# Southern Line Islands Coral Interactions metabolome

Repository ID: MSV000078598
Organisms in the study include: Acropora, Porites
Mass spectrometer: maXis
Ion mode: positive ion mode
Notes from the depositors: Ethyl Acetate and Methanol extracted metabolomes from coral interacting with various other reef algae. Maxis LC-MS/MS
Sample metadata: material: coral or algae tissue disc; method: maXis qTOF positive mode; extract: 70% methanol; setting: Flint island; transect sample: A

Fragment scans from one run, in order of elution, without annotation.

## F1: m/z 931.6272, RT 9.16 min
477.321:100 478.324:23 479.325:12
538.596:10 482.531:9 461.336:8
430.930:8 477.440:7 561.406:7
459.343:6 474.357:6 475.462:6
480.327:6 642.444:6

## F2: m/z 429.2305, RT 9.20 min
204.978:100 391.284:81 109.101:58
161.075:55 315.199:55 353.006:55
318.114:54 186.111:53 237.167:53
187.100:51 278.141:51 354.125:49
111.082:47 273.108:47

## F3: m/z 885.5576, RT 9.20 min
495.299:100 413.266:55 496.303:42
493.290:20 414.271:12 817.473:6
494.290:6 497.298:6 226.953:5
415.264:5 477.329:4 492.870:4
492.320:3 494.562:3

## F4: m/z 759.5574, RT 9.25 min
391.281:100 392.284:29 393.293:17
757.496:10 279.147:7 182.788:7
476.481:6 355.065:6 340.031:6
134.112:6 336.940:6 371.155:5
383.174:5 113.096:5

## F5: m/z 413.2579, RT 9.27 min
301.140:100 189.016:84 171.007:28
302.149:24 109.103:11 172.011:10
189.104:9 93.075:8 164.087:8
120.084:8 263.184:8 190.049:7
190.022:7 173.130:7

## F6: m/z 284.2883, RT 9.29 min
266.283:100 198.971:61 206.971:57
98.099:50 112.115:45 184.112:43
160.992:40 141.022:38 150.089:38
133.105:38 252.270:38 267.290:38
186.988:37 178.973:36

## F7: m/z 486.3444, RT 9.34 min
374.231:100 483.533:71 484.537:25
375.229:22 262.106:20 254.284:16
258.277:10 256.284:10 283.319:9
227.254:9 255.285:9 465.529:9
466.525:9 125.134:7

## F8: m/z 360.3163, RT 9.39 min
226.960:100 251.159:90 202.131:85
289.136:82 230.194:80 290.210:78
303.234:72 290.180:67 261.158:65
247.172:63 271.142:63 345.172:62
290.142:60 303.186:60

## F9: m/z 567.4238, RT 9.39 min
248.130:100 226.952:65 202.123:37
266.137:31 230.117:29 460.274:26
512.373:26 158.964:19 267.143:18
520.584:15 400.253:15 414.171:13
220.131:13 567.423:13

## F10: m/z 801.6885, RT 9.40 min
222.114:100 240.122:20 352.249:16
223.118:16 799.606:13 338.335:11
798.569:11 573.398:10 799.499:9
194.120:9 336.205:8 335.152:8
127.074:7 215.145:7

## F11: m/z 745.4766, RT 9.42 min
709.379:100 663.485:34 685.475:28
413.269:25 438.495:24 743.474:24
743.573:22 338.335:20 551.388:20
397.257:18 137.109:18 158.977:16
477.311:16 198.129:16

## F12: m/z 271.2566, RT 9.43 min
171.104:100 184.115:64 161.960:59
150.960:56 95.085:49 142.074:47
140.987:40 161.088:35 189.006:35

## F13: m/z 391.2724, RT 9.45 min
389.257:100 149.023:43 107.966:28
281.100:27 253.156:24 291.235:24
317.310:23 219.174:23 225.050:23
119.083:22 141.093:22 123.076:21
150.028:20 184.888:20

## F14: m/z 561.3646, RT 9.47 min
559.441:100 558.456:59 449.273:42
293.132:40 558.420:38 431.385:37
558.464:32 393.251:31 344.706:30
179.073:29 407.339:28 430.352:28
137.101:28 471.422:28

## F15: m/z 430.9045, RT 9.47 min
158.965:100 226.952:66 429.369:43
429.327:41 429.297:38 429.315:36
124.136:27 429.288:26 363.214:24
311.701:23 147.080:22 99.082:22
411.370:22 275.172:21

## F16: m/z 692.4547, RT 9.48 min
360.325:100 288.918:95 413.262:85
158.963:83 391.303:72 399.309:66
544.987:65 226.961:63 610.471:60
483.521:54 267.116:53 324.164:52
391.358:52 186.135:51

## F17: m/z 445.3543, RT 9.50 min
375.261:100 443.358:71 292.258:70
403.184:70 301.193:68 221.123:67
357.283:66 165.142:62 107.091:60
261.113:60 223.090:58 343.166:58
357.227:56 239.020:55

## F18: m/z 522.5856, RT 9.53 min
250.142:100 520.387:43 279.146:34
296.147:32 293.173:31 520.355:31
249.138:29 149.095:28 111.115:27
519.294:27 208.111:26 123.118:26
278.147:25 250.172:24

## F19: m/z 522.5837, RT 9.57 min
250.144:100 191.106:48 520.397:46
278.142:35 149.094:30 165.167:27
409.272:26 249.917:23 252.879:23
254.319:20 297.150:20 200.957:20
251.147:19 299.157:19

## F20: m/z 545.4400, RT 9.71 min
543.437:100 527.449:73 543.513:57
457.446:56 543.305:51 177.112:46
405.343:41 124.053:38 514.232:37
418.263:35 158.960:34 249.114:33
487.437:33 345.196:31

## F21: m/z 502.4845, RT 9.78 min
393.224:100 500.409:79 500.517:79
499.382:69 458.305:59 252.870:57
319.224:55 502.485:55 207.098:50
137.900:49 393.284:47 135.003:46
145.827:45 457.036:45

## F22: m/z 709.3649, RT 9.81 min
466.536:100 226.951:65 279.087:61
467.539:51 706.460:40 707.445:39
707.494:35 109.064:29 480.569:26
627.500:24 671.377:24 191.129:23
335.116:22 404.914:22

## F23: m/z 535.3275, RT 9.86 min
492.555:100 533.377:22 282.315:19
533.268:18 254.284:17 293.178:16
473.373:15 497.272:14 532.488:14
123.039:11 236.133:11 249.119:11
520.471:11 255.305:11

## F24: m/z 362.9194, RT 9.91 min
158.964:100 361.224:82 361.273:74
219.112:41 269.166:38 293.177:38
295.167:36 361.126:33 307.180:33
101.073:32 190.156:32 301.215:32
219.135:31 235.123:31

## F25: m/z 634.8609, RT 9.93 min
226.951:100 631.523:33 466.545:31
175.033:28 362.926:27 158.963:24
632.464:24 369.334:21 521.345:21
400.756:18 235.166:18 335.265:18
603.342:18 153.033:17

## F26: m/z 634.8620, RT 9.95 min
226.952:100 362.921:46 430.906:37
631.495:27 632.467:24 631.510:20
467.543:20 631.530:19 158.964:19
631.572:19 276.182:16 365.025:16
107.088:15 227.953:15

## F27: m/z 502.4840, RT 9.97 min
500.514:100 485.338:41 499.809:31
252.872:30 477.982:29 499.173:29
365.268:28 420.212:27 162.993:26
229.012:25 317.029:25 373.351:25
306.312:25 319.184:24

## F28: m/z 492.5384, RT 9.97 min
490.302:100 490.370:54 383.218:51
490.532:44 215.260:42 242.280:37
124.087:36 137.098:36 363.191:36
372.985:36 321.657:35 357.173:35
419.255:35 451.218:35

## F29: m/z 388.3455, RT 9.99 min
213.122:100 252.087:77 185.902:74
315.189:68 302.098:65 319.141:59
109.106:58 232.228:58 295.178:56
261.141:55 276.103:55 350.151:55
220.073:53 321.182:53

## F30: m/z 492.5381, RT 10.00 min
270.311:100 490.537:83 490.396:82
489.357:64 489.517:63 383.218:61
223.170:55 489.823:53 129.069:52
193.084:51 378.371:51 350.352:49
473.368:49 137.059:48

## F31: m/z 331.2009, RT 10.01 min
128.834:100 176.120:87 226.132:87
175.149:84 205.123:84 221.096:84
174.108:76 234.096:76 291.159:76
329.193:76 329.221:75 109.062:73
275.161:71 125.098:69

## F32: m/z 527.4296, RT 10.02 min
525.857:100 525.578:58 525.357:53
434.800:47 123.089:43 254.286:40
190.939:40 331.254:39 524.312:39
524.580:38 283.326:36 459.417:36
386.979:36 173.046:35

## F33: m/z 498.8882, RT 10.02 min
158.963:100 226.951:48 496.571:43
495.561:34 496.826:33 193.195:26
177.101:25 354.121:25 432.301:25
371.157:24 251.139:23 497.318:23
179.061:23 305.163:20

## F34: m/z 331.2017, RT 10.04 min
134.860:100 145.062:73 123.118:72
215.123:72 173.103:69 142.156:62
149.056:62 258.869:61 200.853:55
107.070:50 119.087:50 105.069:47
276.166:45 329.185:44

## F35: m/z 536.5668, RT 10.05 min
492.554:100 533.398:66 469.326:66
493.550:62 534.384:57 282.315:55
123.081:48 495.274:42 480.517:39
284.291:36 255.297:36 286.316:35
534.493:33 520.582:32

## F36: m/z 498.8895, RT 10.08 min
226.953:100 158.964:35 495.567:12
172.115:10 362.942:10 495.599:10
497.271:9 496.804:8 197.128:8
145.031:7 151.149:7 342.256:7
128.142:7 295.955:7

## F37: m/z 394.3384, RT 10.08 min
246.768:100 193.091:87 254.190:75
172.118:72 349.240:72 191.064:70
265.139:70 299.682:70 327.174:70
392.247:67 306.212:66 325.165:64
305.168:63 331.179:63

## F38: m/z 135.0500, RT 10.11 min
121.087:100 120.081:69 81.968:29
108.067:25 106.070:22 92.049:21
122.090:21 119.057:20 107.076:19
118.065:15

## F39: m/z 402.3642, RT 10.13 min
150.092:100 132.079:20 331.212:17
196.175:16 245.101:14 106.073:14
200.969:14 313.139:13 315.217:13
334.195:13 105.068:13 249.112:13
272.224:13 329.200:13

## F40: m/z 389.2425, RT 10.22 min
387.231:100 107.088:90 188.979:86
333.282:81 123.039:79 332.195:77
373.250:77 177.043:74 156.097:71
235.130:63 237.145:62 312.927:62
338.012:62 123.078:60

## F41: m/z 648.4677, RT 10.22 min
286.145:100 350.160:95 226.950:90
287.144:71 378.230:70 406.214:52
304.153:42 406.239:42 245.110:39
434.285:39 449.212:37 462.298:37
645.422:35 322.168:35

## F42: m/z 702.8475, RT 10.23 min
226.951:100 635.439:32 699.602:27
157.121:25 158.962:25 700.550:23
294.938:22 494.567:20 305.174:20
504.402:20 699.538:20 633.415:19
273.197:18 552.291:18

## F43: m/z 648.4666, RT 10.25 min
286.146:100 378.227:77 322.166:69
304.149:68 350.158:64 226.949:60
305.153:57 242.926:56 645.537:45
406.230:43 165.124:40 416.283:39
490.338:37 474.295:36

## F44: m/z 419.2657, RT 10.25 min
417.261:100 235.127:60 359.251:47
417.292:46 249.194:40 223.098:39
193.094:38 293.174:32 195.062:31
249.150:30 277.156:30 329.150:30
360.257:30 262.117:29

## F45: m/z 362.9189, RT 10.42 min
158.963:100 361.269:81 361.233:35
319.184:24 293.166:23 226.949:23
221.114:19 263.198:17 227.031:15
119.090:15 186.113:14 193.091:14
232.058:14 249.207:14

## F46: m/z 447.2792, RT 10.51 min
445.360:100 445.325:85 445.279:57
261.146:47 359.260:47 188.982:44
219.096:44 321.139:38 179.107:36
240.140:36 223.095:35 375.210:35
105.069:34 118.049:34

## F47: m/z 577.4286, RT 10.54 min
575.423:100 207.102:69 253.140:65
575.457:62 249.210:57 75.900:56
370.775:55 573.204:55 226.952:52
563.604:49 266.196:48 409.253:48
275.129:47 500.291:47

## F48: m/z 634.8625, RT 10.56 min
226.951:100 225.076:25 494.552:16
158.963:12 262.108:11 362.925:9
172.899:9 309.175:9 631.442:9
422.205:8 228.966:8 264.122:8
590.402:8 265.099:8

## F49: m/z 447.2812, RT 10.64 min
445.372:100 158.967:83 123.043:81
445.331:79 107.967:76 445.286:65
445.296:59 430.683:50 106.072:49
203.146:49 275.165:48 385.308:47
316.209:46 135.000:45

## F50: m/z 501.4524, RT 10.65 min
158.964:100 226.952:26 499.456:25
499.346:23 301.218:21 498.582:17
473.322:16 198.974:16 219.139:15
159.966:15 172.118:15 301.111:15
441.364:15 333.286:15

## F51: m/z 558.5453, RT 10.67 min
449.289:100 555.478:91 226.955:48
158.964:41 556.488:37 337.159:33
471.326:32 556.429:32 347.271:31
218.935:30 405.076:30 312.344:29
342.717:29 457.362:29

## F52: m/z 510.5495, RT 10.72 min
508.581:100 254.285:37 508.330:36
492.550:28 111.078:22 507.331:22
371.227:19 286.314:17 282.315:16
251.124:16 464.502:16 507.575:14
427.491:13 179.073:13

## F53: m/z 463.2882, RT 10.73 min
461.292:100 460.427:81 214.254:68
390.264:60 193.085:57 158.970:52
120.987:51 231.925:49 262.894:49
351.206:47 291.228:45 417.305:45
207.101:44 289.219:44

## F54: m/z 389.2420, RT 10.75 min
178.990:100 387.239:100 275.161:78
183.101:68 273.168:62 319.219:62
184.972:57 261.112:57 331.240:57
387.303:57 122.038:52 343.239:52
168.078:49 193.085:49

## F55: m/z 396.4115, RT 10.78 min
172.171:100 394.214:32 186.186:27
137.130:26 154.158:24 371.829:24
174.058:24 105.037:23 308.154:23
114.093:21 170.152:21 137.077:21
270.189:21 95.085:20

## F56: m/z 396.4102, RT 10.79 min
172.171:100 173.208:9 352.274:8
202.006:8 151.161:8 153.127:8
344.280:8 187.111:8 173.171:7
327.105:7 164.064:7 69.916:7
125.098:7 147.109:7

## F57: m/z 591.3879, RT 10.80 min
265.176:100 137.133:88 589.445:65
371.165:61 247.166:59 589.342:58
158.965:55 323.115:51 534.231:50
176.144:50 475.422:50 216.925:48
239.090:48 587.484:48

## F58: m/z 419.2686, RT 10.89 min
419.275:100 417.309:40 210.757:22
279.158:21 117.110:20 149.126:20
211.052:20 167.063:19 226.949:19
191.060:19 417.253:19 249.183:19
111.081:18 318.255:17

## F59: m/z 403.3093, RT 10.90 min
139.076:100 349.112:83 265.132:81
333.202:78 401.271:76 331.213:74
305.168:72 317.254:72 307.120:71
401.205:71 313.198:69 391.135:69
123.080:67 137.130:67

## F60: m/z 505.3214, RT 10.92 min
503.321:100 503.404:87 503.277:80
391.277:72 502.460:69 502.517:68
391.245:67 242.279:60 389.293:58
443.339:57 502.377:54 308.307:50
330.233:48 256.255:47
